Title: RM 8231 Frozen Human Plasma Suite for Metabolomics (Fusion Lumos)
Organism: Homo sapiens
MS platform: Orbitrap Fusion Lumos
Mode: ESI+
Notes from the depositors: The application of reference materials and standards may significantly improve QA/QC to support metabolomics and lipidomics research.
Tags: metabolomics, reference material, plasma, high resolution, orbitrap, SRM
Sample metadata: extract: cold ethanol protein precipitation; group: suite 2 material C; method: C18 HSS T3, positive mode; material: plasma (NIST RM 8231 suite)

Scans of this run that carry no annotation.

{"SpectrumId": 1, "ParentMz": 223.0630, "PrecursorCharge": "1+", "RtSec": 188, "Mz": [55.0539,56.9643,67.0535,73.0461,81.0693,91.0565,93.0692,139.0497,169.0345,191.0003,207.0325,208.9882,209.0107,223.0638], "intensity": [33,51,28,171,41,214,38,45,44,57,150,46,999,113]}

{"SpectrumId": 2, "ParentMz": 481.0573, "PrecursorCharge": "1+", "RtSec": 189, "Mz": [136.0746,164.0939,165.0532,182.0802,271.9909,272.9723,299.9839,301.6912,317.9942,427.9654], "intensity": [111,44,188,175,56,116,363,48,999,42]}

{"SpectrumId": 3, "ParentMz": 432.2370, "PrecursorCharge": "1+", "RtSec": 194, "Mz": [56.9643,73.0461,91.0566,98.9835,170.0485,188.0585,189.0424,206.0690,224.0793,301.1429,302.1274,319.1527,337.1629,362.0267], "intensity": [48,86,94,33,34,58,52,221,196,207,32,999,119,50]}

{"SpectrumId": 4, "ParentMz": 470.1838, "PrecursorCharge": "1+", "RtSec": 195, "Mz": [98.9640,228.0216,244.0163,246.0313,256.0155,272.0099,274.0260,290.0236,340.0975,357.0999,357.9360,375.1104,393.1210,470.1826], "intensity": [37,62,55,73,68,47,146,47,36,213,36,361,96,999]}

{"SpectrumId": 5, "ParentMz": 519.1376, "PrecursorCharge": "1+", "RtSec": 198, "Mz": [73.0460,91.0565,149.0438,167.0542,223.0623,225.0419,239.0936,280.2628,281.0505,283.0287,299.0604,344.9754,359.0280,415.0354], "intensity": [203,209,221,439,50,70,96,21,109,65,999,260,76,106]}

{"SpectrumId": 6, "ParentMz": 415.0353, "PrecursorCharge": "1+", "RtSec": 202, "Mz": [60.9985,61.0099,73.0461,86.0957,91.0565,132.1011,176.0650,295.1932,313.2034,326.9652,331.2143,344.9751,345.0236,415.0353], "intensity": [22,32,685,45,903,31,40,26,99,54,67,999,31,218]}

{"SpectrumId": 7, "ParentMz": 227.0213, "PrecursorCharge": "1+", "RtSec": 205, "Mz": [55.0536,56.9642,57.0695,67.0536,69.0696,81.0692,84.0803,107.0848,118.9784,159.1166,209.0114,210.9890,211.0086,227.0201], "intensity": [148,346,303,119,137,148,237,116,120,112,213,227,257,999]}

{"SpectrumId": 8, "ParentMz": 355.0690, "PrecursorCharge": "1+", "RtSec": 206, "Mz": [57.0696,72.0802,73.0462,74.0457,74.0498,81.0692,90.0908,91.0567,92.0562,268.9772,269.9776,285.0082,286.0089,311.2932], "intensity": [40,198,721,149,56,31,33,999,145,53,116,232,608,64]}

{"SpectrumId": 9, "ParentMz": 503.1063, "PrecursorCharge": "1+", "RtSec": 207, "Mz": [73.0464,91.0569,149.0441,167.0547,221.0832,239.0939,264.2668,281.0504,283.0294,299.0603,326.9631,344.9748,359.0267,415.0342], "intensity": [275,296,290,690,25,179,28,144,56,999,27,312,129,151]}

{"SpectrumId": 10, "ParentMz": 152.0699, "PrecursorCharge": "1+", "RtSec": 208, "Mz": [79.0535,80.0487,94.0642,96.0435,96.0798,106.0034,106.0642,107.0484,108.0435,110.0592,124.0385,124.0748,134.0592,152.0700], "intensity": [371,321,167,275,218,145,555,243,197,999,161,501,370,726]}

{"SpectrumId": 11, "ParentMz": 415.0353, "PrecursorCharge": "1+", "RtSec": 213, "Mz": [61.0099,73.0461,75.0252,91.0565,150.1221,179.9898,295.1924,313.2036,326.9655,331.2147,344.9261,344.9751,345.0235,415.0351], "intensity": [18,650,29,886,17,16,41,129,67,79,32,999,25,193]}

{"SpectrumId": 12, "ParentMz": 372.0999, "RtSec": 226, "Mz": [57.0696,73.0462,74.0458,74.0499,91.0567,92.0557,107.0517,107.0842,268.9781,269.9781,285.0085,286.0095,300.0628,356.0700], "intensity": [71,743,154,80,999,161,75,78,100,138,273,600,139,175]}

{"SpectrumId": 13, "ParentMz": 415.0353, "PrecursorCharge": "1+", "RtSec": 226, "Mz": [61.0100,73.0461,75.0255,91.0565,159.0213,313.2035,326.9652,331.2142,344.9265,344.9751,345.0250,369.2258,399.0066,415.0356], "intensity": [26,668,19,916,19,161,77,104,32,999,26,20,22,238]}

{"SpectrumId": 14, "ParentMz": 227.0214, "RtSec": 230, "Mz": [55.0537,56.9644,57.0693,67.0538,69.0692,84.9590,97.1006,166.9447,184.9549,209.0099,210.9891,211.0088,212.9492,227.0205], "intensity": [351,248,283,180,184,167,158,250,153,242,191,158,204,999]}

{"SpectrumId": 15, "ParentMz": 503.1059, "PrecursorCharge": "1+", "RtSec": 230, "Mz": [73.0462,91.0566,149.0439,150.0447,167.0545,168.0550,239.0938,240.0954,299.0605,300.0615,344.9747,345.9753,360.0282,416.0364], "intensity": [429,447,484,133,981,321,175,122,856,999,224,334,182,283]}

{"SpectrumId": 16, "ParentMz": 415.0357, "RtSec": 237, "Mz": [51.0183,61.0100,73.0461,75.0254,91.0565,95.8664,295.1932,301.9679,313.2037,326.9656,331.2144,344.9751,345.0237,415.0351], "intensity": [17,21,708,28,941,17,41,22,170,92,93,999,40,224]}

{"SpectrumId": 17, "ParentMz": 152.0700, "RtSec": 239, "Mz": [79.0535,80.0488,87.9927,96.0436,96.0800,101.9489,106.0643,107.0483,108.0437,109.0512,110.0592,124.0749,134.0593,152.0701], "intensity": [398,316,198,221,232,389,498,174,172,181,999,520,296,592]}

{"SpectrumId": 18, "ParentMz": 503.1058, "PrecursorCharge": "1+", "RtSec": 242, "Mz": [73.0462,91.0566,149.0439,150.0450,167.0545,168.0552,239.0936,240.0943,299.0607,300.0615,344.9751,345.9749,360.0278,416.0354], "intensity": [376,431,460,142,824,327,156,126,768,999,189,341,173,224]}

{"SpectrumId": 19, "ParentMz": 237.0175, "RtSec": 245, "Mz": [55.0538,56.9644,57.0695,67.0537,69.0693,73.0462,81.0693,84.9590,91.0567,102.9695,107.0515,209.0222,223.0626,227.0328], "intensity": [23,93,19,17,27,103,18,999,94,123,38,34,194,134]}

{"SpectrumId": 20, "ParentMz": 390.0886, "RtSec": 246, "Mz": [84.9589,135.0544,136.0386,192.0376,192.1215,210.0479,210.0887,238.0300,255.0265,256.0405,274.0513,345.1022,363.1144,390.0885], "intensity": [122,262,35,91,28,167,25,103,54,999,688,73,58,47]}

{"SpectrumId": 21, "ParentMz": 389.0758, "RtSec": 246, "Mz": [84.9590,91.0566,102.9693,115.0749,209.0222,227.0328,237.0172,245.0428,255.0280,273.0388], "intensity": [859,42,66,28,76,206,176,73,999,213]}

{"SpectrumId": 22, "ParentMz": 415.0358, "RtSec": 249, "Mz": [61.0101,73.0461,75.0251,80.9470,91.0565,295.1956,313.2036,326.9652,331.2137,344.9258,344.9750,345.0245,399.0025,415.0354], "intensity": [18,664,21,18,939,31,190,75,73,23,999,27,18,216]}

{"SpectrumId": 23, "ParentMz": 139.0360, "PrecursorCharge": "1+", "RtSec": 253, "Mz": [55.0174,55.0538,56.9643,60.9572,70.9797,79.0536,84.9590,88.9518,88.9899,93.0690,95.0483,97.0641,102.9695,107.0001], "intensity": [43,77,399,101,49,47,999,248,40,49,48,48,134,45]}

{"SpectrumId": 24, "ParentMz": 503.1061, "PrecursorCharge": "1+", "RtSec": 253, "Mz": [73.0464,91.0568,149.0442,167.0546,221.0829,225.0410,239.0938,264.2681,281.0499,283.0291,299.0602,344.9745,359.0268,415.0340], "intensity": [225,295,294,691,41,27,165,29,110,65,999,299,122,140]}

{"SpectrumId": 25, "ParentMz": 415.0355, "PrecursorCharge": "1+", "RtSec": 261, "Mz": [61.0099,73.0460,75.0254,91.0564,167.0547,295.1929,313.2036,326.9657,331.2132,344.9267,344.9751,345.0242,375.7714,415.0356], "intensity": [32,685,20,932,25,42,138,81,57,25,999,35,18,220]}

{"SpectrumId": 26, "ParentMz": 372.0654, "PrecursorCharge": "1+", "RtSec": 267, "Mz": [62.9814,73.0464,91.0569,104.9917,116.9917,120.9869,132.9865,160.9814,162.9974,196.0338,221.0025,285.0096,286.0091,372.0655], "intensity": [74,84,127,166,113,17,30,21,27,999,215,29,91,344]}

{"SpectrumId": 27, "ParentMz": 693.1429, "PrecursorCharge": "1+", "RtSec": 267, "Mz": [208.0273,226.0380,250.0378,262.0387,268.0496,278.0331,286.0377,296.0443,304.0490,306.0280,324.0390,348.0374,366.0487,384.0605], "intensity": [999,798,355,116,75,794,72,189,172,389,179,82,180,404]}

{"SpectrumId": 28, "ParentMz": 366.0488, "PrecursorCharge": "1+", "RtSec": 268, "Mz": [69.0693,71.0849,134.0590,152.0704,192.0495,210.0253,210.0599,226.0376,228.0452,228.0703,246.0612,264.0700,288.0703,306.0813], "intensity": [56,49,222,56,145,77,999,64,58,417,74,96,263,97]}

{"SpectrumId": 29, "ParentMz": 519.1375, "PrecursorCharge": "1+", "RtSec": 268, "Mz": [73.0462,91.0567,149.0439,167.0545,221.0838,223.0631,225.0424,239.0940,281.0511,283.0297,299.0607,344.9756,359.0274,415.0357], "intensity": [195,220,222,426,26,29,53,91,106,70,999,257,83,103]}

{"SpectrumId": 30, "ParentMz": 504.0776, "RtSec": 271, "Mz": [73.0461,91.0567,149.0438,167.0545,168.0553,213.0037,239.0935,264.9991,267.0140,299.0605,300.0615,344.9753,345.9752,416.0369], "intensity": [364,508,335,752,280,171,152,184,149,724,999,184,353,176]}

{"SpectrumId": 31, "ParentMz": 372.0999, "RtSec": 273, "Mz": [62.9812,73.0462,91.0566,92.0561,104.9915,116.9914,132.9867,196.0125,196.0338,221.0025,269.9776,285.0093,286.0100,356.0676], "intensity": [73,115,167,34,135,112,29,22,999,212,22,54,112,24]}

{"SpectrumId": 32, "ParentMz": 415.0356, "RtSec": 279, "Mz": [61.0099,73.0461,75.0253,91.0565,105.0725,295.1938,313.2035,326.9654,331.2144,344.9251,344.9750,345.0237,399.0049,415.0353], "intensity": [28,662,23,884,19,30,140,78,96,23,999,19,18,191]}

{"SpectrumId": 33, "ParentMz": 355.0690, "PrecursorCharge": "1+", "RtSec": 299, "Mz": [57.0694,72.0802,73.0462,74.0457,74.0499,90.0909,91.0567,92.0562,95.0850,268.9765,269.9780,285.0087,286.0091,311.2938], "intensity": [35,191,647,136,53,46,999,172,28,50,116,230,651,89]}

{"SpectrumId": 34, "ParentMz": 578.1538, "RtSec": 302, "Mz": [57.0695,73.0464,91.0569,95.0852,210.0492,239.0933,244.0254,300.0382,391.0929,578.1524], "intensity": [13,13,13,12,999,10,11,17,174,127]}

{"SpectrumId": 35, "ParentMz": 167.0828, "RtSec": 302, "Mz": [79.0536,80.0570,92.0570,93.0692,94.0726,103.0535,104.0569,108.0518,120.0800,121.0834,132.0518], "intensity": [16,23,15,14,38,39,217,23,145,999,17]}

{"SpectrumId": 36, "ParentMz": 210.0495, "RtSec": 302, "Mz": [56.9644,77.9630,133.0880,164.1064,192.1010,194.0952,195.1019,197.1648,210.0492], "intensity": [57,34,41,41,41,294,59,34,999]}

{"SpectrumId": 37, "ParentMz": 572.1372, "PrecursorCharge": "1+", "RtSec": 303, "Mz": [196.0336,242.9950,275.9901,307.0261,317.9945,333.0054,351.0176,353.0326,363.0665,404.0444,422.0518,425.0675,481.0815,572.1358], "intensity": [186,128,73,67,59,83,82,89,70,86,67,106,472,999]}

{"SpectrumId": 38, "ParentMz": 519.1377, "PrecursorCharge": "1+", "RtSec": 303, "Mz": [73.0461,91.0565,149.0439,167.0545,225.0420,239.0935,281.0499,283.0293,299.0605,344.9756,359.0276,372.1472,415.0352,439.0476], "intensity": [212,264,190,388,75,106,111,80,999,222,84,85,82,73]}

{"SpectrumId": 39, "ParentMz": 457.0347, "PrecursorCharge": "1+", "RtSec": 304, "Mz": [86.0419,94.1036,99.9273,148.1372,230.0085,248.0209,285.0144,286.0231,291.7295,377.0769,377.1319,395.0869], "intensity": [22,23,25,26,170,26,178,56,27,999,55,78]}

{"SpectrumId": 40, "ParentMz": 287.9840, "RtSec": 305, "Mz": [85.0280,97.9909,116.0015,134.0121,190.0177,206.0116,208.0275,210.0426,224.0224,226.0380,244.0487,269.9744,274.0040,287.9841], "intensity": [24,122,97,59,56,44,999,24,71,680,29,99,35,957]}

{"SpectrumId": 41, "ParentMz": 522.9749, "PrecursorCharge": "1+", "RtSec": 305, "Mz": [57.0696,95.0847,174.0515,196.0335,230.0091,275.9906,287.9833,291.9548,309.9655,327.9757,363.0614,381.0717,443.0174,461.0280], "intensity": [17,11,103,86,45,28,20,14,98,59,999,257,553,46]}

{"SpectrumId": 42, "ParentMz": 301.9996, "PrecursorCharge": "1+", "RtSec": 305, "Mz": [97.9909,116.0015,134.0120,190.0179,202.1068,206.0117,208.0274,224.0222,226.0117,226.0379,244.0481,269.9740,287.9839,302.0001], "intensity": [107,69,40,41,20,50,921,60,14,688,31,81,999,16]}

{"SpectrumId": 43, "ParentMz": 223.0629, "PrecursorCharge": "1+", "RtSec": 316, "Mz": [57.0697,84.9594,96.0440,121.0101,133.0517,140.0160,149.0050,152.0700,166.0316,167.0157,190.0314,208.0421,209.0110,211.0085], "intensity": [27,34,27,52,34,424,263,25,999,68,39,225,102,26]}

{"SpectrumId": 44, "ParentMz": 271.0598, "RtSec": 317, "Mz": [96.0442,140.0161,149.0053,166.0317,182.0266,208.0423], "intensity": [11,999,13,139,236,179]}

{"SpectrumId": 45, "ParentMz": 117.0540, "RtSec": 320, "Mz": [56.9643,70.9799,71.0679,84.9590,90.0458,91.0535,102.9695,115.0535,117.0565], "intensity": [968,11,21,999,11,19,124,25,26]}

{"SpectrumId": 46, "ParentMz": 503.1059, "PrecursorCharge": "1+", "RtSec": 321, "Mz": [73.0464,91.0569,149.0442,167.0547,221.0836,239.0939,264.2682,281.0507,283.0292,299.0603,326.9662,344.9746,359.0268,415.0344], "intensity": [251,262,337,680,26,150,21,100,52,999,23,307,135,152]}

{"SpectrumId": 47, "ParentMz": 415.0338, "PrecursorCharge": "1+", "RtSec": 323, "Mz": [61.0098,62.9891,73.0461,75.0256,91.0565,295.1934,313.2035,326.9664,331.2141,344.9257,344.9752,345.0249,369.2314,415.0356], "intensity": [38,21,734,26,944,44,179,72,107,25,999,32,21,223]}

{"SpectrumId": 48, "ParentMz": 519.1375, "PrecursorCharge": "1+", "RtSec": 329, "Mz": [73.0465,91.0569,149.0442,167.0548,221.0846,223.0632,225.0422,239.0943,281.0512,283.0294,299.0605,344.9750,359.0266,415.0349], "intensity": [229,201,207,441,22,44,74,84,103,79,999,222,81,101]}

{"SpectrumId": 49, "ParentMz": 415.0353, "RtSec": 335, "Mz": [61.0100,73.0461,75.0252,91.0565,167.0548,236.2576,295.1937,313.2038,326.9658,331.2148,344.9750,345.0244,404.7016,415.0351], "intensity": [28,712,19,972,18,19,40,150,63,69,999,23,18,232]}

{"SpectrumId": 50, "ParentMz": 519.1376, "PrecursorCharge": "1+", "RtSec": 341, "Mz": [73.0461,91.0566,149.0439,167.0544,223.0634,225.0417,239.0938,262.2528,281.0506,283.0295,299.0607,344.9753,359.0279,415.0363], "intensity": [205,244,217,453,40,81,121,34,116,71,999,260,99,81]}

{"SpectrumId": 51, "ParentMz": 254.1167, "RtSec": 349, "Mz": [51.0610,55.0540,56.9645,57.0696,84.9590,102.9693,134.0593,208.0272,212.0574,218.0120,225.0797,226.0374,236.0225,254.1163], "intensity": [41,43,66,62,960,115,411,160,89,73,39,204,186,999]}

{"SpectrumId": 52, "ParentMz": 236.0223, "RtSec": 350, "Mz": [56.9644,84.9590,102.9695,120.9800,134.0592,190.0170,208.0273,210.0065,218.0115,226.0378,236.0221], "intensity": [71,999,114,20,264,23,162,10,49,120,71]}

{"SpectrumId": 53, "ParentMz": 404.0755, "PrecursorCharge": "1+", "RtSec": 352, "Mz": [101.9490,119.9595,134.0591,137.9700,208.0274,226.0375,235.0016,253.0124,271.0226,285.0384,289.0332], "intensity": [260,99,182,44,69,168,11,191,999,36,103]}

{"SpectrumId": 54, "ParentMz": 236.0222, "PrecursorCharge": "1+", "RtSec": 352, "Mz": [73.0461,84.9589,86.9549,86.9630,91.0566,134.0591,135.0627,192.0497,210.0603,220.0449,223.9998,224.0636,226.0803,228.0708], "intensity": [109,221,158,79,90,750,54,172,999,62,80,246,43,485]}

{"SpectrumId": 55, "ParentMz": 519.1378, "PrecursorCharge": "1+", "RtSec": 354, "Mz": [73.0461,91.0565,149.0437,167.0542,223.0623,225.0415,239.0934,281.0502,283.0297,299.0602,326.9649,344.9748,359.0269,415.0346], "intensity": [206,219,213,415,52,75,101,116,65,999,22,228,112,96]}

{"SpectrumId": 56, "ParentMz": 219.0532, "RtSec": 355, "Mz": [56.9643,84.9590,112.9901,115.0058,131.0007,133.0163,139.0121,149.0114,151.0268,189.0426,191.0581,203.1419,209.0685,219.0533], "intensity": [999,32,128,178,126,435,71,46,208,56,207,70,72,34]}

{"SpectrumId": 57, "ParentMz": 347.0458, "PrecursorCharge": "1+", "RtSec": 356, "Mz": [56.9643,112.9903,115.0057,131.0006,133.0164,151.0269,167.0004,173.0479,189.0426,191.0582,209.0688,248.9733,267.0896,347.0467], "intensity": [259,59,141,44,400,173,40,56,77,999,350,79,36,127]}

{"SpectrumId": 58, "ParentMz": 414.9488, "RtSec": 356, "Mz": [61.0100,73.0461,75.0256,91.0566,112.1461,139.0121,218.9449,218.9687,233.0051,295.1941,313.2036,326.9656,331.2146,344.9752], "intensity": [22,752,25,945,18,186,35,999,18,25,127,73,75,998]}

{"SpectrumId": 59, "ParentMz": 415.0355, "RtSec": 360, "Mz": [61.0099,73.0461,75.0254,91.0565,93.0363,107.9660,295.1952,313.2036,326.9652,331.2138,344.9267,344.9751,345.0255,415.0355], "intensity": [26,686,23,916,19,20,30,124,61,87,29,999,29,222]}

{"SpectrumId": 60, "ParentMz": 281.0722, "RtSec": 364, "Mz": [73.0463,91.0567,181.0711,221.0519,239.0620,249.0464,253.0014,257.0723,266.9989,267.0567,271.0118,271.0883], "intensity": [29,24,21,32,242,43,29,999,57,332,54,19]}

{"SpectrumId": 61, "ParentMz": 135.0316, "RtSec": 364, "Mz": [56.9644,67.0285,70.9796,79.0536,84.9590,88.9897,91.0535,93.0692,95.0483,102.9695,107.0001,107.0479,108.0549,120.9799], "intensity": [392,590,41,36,999,35,19,21,24,123,36,20,30,18]}

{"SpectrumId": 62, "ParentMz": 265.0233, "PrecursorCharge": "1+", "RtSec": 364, "Mz": [55.0539,56.9644,57.0695,67.0537,69.0695,71.0850,81.0693,95.0848,221.0518,239.0615,249.0461,255.0390,257.0444,257.0719], "intensity": [23,22,54,24,21,25,38,41,31,222,23,27,36,999]}

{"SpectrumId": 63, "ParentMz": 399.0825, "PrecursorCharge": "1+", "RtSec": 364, "Mz": [56.9645,138.0655,181.0711,219.0206,237.0294,255.0392,269.0548,273.0494,287.0650,374.0870,399.0826], "intensity": [15,45,16,16,30,121,15,999,125,25,49]}

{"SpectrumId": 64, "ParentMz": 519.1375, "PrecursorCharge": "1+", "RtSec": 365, "Mz": [73.0461,91.0566,149.0438,167.0543,221.0823,223.0625,225.0420,239.0936,281.0500,283.0293,299.0603,344.9751,359.0270,415.0348], "intensity": [193,204,199,429,24,49,60,97,101,79,999,267,90,98]}

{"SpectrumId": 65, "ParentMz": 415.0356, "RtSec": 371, "Mz": [61.0100,73.0461,91.0565,107.9662,146.0975,295.1940,313.2036,326.9664,331.2138,344.9258,344.9751,345.0248,399.0040,415.0355], "intensity": [39,719,873,23,22,38,211,67,101,32,999,30,31,211]}

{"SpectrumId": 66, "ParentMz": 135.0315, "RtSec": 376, "Mz": [56.9644,67.0286,70.9796,79.0536,84.9590,88.9898,91.0536,93.0692,95.0485,102.9696,107.0002,107.0484,107.0849,120.9800], "intensity": [384,10,43,35,999,39,16,17,21,129,40,13,11,21]}

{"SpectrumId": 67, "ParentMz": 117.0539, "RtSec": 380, "Mz": [56.9644,70.9799,71.0680,84.9590,91.0536,102.9696,115.0535,117.0565], "intensity": [959,13,16,999,17,120,20,21]}

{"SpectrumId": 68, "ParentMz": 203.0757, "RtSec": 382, "Mz": [56.9644,84.9590,102.9695,115.0232,117.0388,129.0215,133.0337,135.0494,147.0320,173.0647,175.0267,175.0805,193.0912,203.0759], "intensity": [748,999,133,176,439,65,144,307,123,77,55,176,71,189]}

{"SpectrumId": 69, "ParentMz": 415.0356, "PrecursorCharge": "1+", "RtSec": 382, "Mz": [61.0098,73.0461,75.0254,79.0203,91.0565,167.0548,295.1947,313.2037,326.9664,331.2148,344.9263,344.9753,399.0034,415.0352], "intensity": [54,659,36,23,908,21,46,168,73,80,23,999,22,229]}

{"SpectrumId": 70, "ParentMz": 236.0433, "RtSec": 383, "Mz": [56.9644,57.0695,84.9591,112.9901,115.0063,131.0007,133.0164,149.0118,151.0271,180.1097,189.0425,191.0579,208.0261,208.0450], "intensity": [999,244,683,283,80,212,238,99,80,81,262,347,84,137]}

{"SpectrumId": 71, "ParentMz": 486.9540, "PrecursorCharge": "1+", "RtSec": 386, "Mz": [96.9565,118.0096,124.1106,218.0110,227.9935,230.0092,246.0040,291.9557,309.9658,316.7902,333.0517,340.0856,359.0304,377.0392], "intensity": [120,22,18,20,999,84,528,171,160,21,49,22,126,25]}

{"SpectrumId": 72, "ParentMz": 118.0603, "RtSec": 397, "Mz": [65.0382,91.0536], "intensity": [49,999]}

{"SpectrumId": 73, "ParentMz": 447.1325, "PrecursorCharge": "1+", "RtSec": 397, "Mz": [174.0216,217.0637,218.0667,235.0741,236.0773,243.0431,244.0464,261.0535,262.0564,279.0639,280.0670,317.0625,403.1138,431.1083], "intensity": [85,269,222,113,84,120,109,999,928,308,314,57,103,81]}

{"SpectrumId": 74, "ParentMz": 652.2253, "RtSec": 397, "Mz": [188.0697,205.0967,217.0637,243.0446,261.0537,262.0573,279.0642,280.0688,316.0620,403.1169,431.1079,447.1315,448.1352,494.0531], "intensity": [269,96,123,111,999,501,269,141,61,83,111,187,410,71]}

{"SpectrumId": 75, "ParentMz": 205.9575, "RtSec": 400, "Mz": [118.0642,118.0730,119.0677,131.0675,132.0800,133.0833,143.0682,144.0763,145.0833,146.0592,147.0625,160.0934,171.0625,189.0730], "intensity": [229,47,352,41,37,128,72,84,250,308,999,101,96,549]}

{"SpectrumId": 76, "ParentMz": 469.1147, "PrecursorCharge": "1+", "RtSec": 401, "Mz": [198.8663,264.9157,283.0351,301.0459,339.0488,340.0554,357.0569,465.7285,469.1133], "intensity": [29,27,455,99,378,67,63,32,999]}

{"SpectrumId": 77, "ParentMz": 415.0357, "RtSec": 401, "Mz": [56.9642,61.0100,73.0461,75.0255,79.0201,91.0565,131.1237,200.8369,295.1938,313.2034,326.9647,331.2136,344.9751,415.0350], "intensity": [20,36,746,24,19,965,19,19,50,194,59,90,999,242]}

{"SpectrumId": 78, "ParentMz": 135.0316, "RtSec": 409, "Mz": [56.9644,70.9797,79.0536,84.9590,88.9898,91.0535,93.0692,95.0484,102.9695,107.0001,107.0484,120.9801], "intensity": [406,55,35,999,48,16,19,21,124,46,14,20]}

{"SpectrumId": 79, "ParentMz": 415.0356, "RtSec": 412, "Mz": [61.0101,73.0461,80.9474,91.0565,105.0727,107.9664,144.1589,295.1950,313.2038,326.9652,331.2148,344.9753,345.0459,415.0357], "intensity": [33,747,17,921,18,21,17,36,148,77,83,999,20,240]}

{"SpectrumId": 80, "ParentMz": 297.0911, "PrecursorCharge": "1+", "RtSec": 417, "Mz": [56.9646,62.9815,84.9593,165.0493,195.0596,209.0754,229.1037,237.0290,255.0391,265.0229,273.0496,283.0316,285.0449,297.0908], "intensity": [42,57,143,36,42,27,52,39,337,50,354,127,27,999]}

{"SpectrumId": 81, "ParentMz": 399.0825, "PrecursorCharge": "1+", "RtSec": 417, "Mz": [56.9645,97.9908,154.0281,161.0291,219.0199,237.0285,255.0390,269.0544,273.0496,287.0659,291.0609,355.0930,373.1031,399.0823], "intensity": [51,29,41,18,38,137,999,17,949,18,15,32,86,202]}

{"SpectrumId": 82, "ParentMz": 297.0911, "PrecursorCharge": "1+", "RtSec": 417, "Mz": [61.0103,84.9588,97.0278,136.0608,238.0539,238.9850,254.0090,255.0391,256.0412,256.9955,273.0492,274.0522,284.0340,286.0435], "intensity": [63,164,44,999,113,51,127,76,223,111,82,253,227,66]}

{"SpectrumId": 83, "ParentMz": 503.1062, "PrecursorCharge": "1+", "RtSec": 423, "Mz": [73.0464,91.0569,107.9662,149.0442,167.0548,221.0842,239.0940,264.2672,281.0509,283.0291,299.0604,344.9748,359.0269,415.0345], "intensity": [257,304,29,313,660,42,155,35,108,72,999,334,126,140]}

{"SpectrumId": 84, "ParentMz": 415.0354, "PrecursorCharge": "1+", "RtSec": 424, "Mz": [61.0101,73.0461,79.0204,91.0566,105.0722,167.0548,295.1932,313.2039,326.9655,331.2141,344.9259,344.9754,345.0241,415.0361], "intensity": [22,639,21,944,21,26,34,186,71,68,28,999,32,255]}

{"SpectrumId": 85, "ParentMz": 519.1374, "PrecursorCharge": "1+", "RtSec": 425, "Mz": [73.0462,91.0567,149.0441,167.0546,221.0832,223.0623,225.0422,239.0937,281.0509,283.0294,299.0608,344.9756,359.0286,415.0349], "intensity": [177,241,215,444,24,54,55,105,104,68,999,214,95,101]}

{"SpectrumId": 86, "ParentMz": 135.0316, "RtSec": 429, "Mz": [56.9644,70.9797,79.0536,84.9590,88.9898,91.0536,93.0692,95.0485,102.9695,107.0001,107.0484,120.9799], "intensity": [419,65,34,999,53,17,19,22,124,51,14,23]}

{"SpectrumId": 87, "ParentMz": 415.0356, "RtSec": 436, "Mz": [61.0099,73.0461,80.9472,91.0566,105.0721,295.1954,313.2036,326.9663,331.2140,344.9265,344.9754,345.0240,399.0018,415.0354], "intensity": [33,703,25,842,24,50,213,77,119,26,999,29,22,231]}

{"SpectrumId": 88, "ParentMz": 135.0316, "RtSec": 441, "Mz": [56.9644,70.9797,79.0536,84.9590,88.9898,91.0536,93.0692,95.0484,102.9695,105.0440,107.0001,107.0484,120.9800,121.0157], "intensity": [421,71,40,999,58,16,19,22,128,10,54,13,24,10]}

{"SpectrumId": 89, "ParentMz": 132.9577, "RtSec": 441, "Mz": [56.9418,68.9816,72.9365,86.0958,86.9920,90.9470,91.0233,91.0535,101.0076,104.9070,105.0025,105.0691,119.0181,123.0130], "intensity": [120,478,68,45,786,46,53,50,33,101,999,122,177,159]}

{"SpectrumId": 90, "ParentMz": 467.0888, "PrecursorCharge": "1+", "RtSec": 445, "Mz": [267.0576,283.0523,285.0671,301.0636,303.0784,329.0572,353.1300,355.0374,369.1246,371.1408,373.0478,391.0577,397.1207,415.1305], "intensity": [201,175,302,147,153,263,563,165,142,438,866,999,249,632]}

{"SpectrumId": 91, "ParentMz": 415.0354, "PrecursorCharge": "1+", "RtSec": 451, "Mz": [61.0098,73.0461,75.0253,91.0565,149.0439,295.1942,313.2036,326.9663,331.2141,344.9267,344.9752,345.0235,399.0034,415.0356], "intensity": [25,680,23,924,20,52,202,83,92,22,999,35,33,237]}
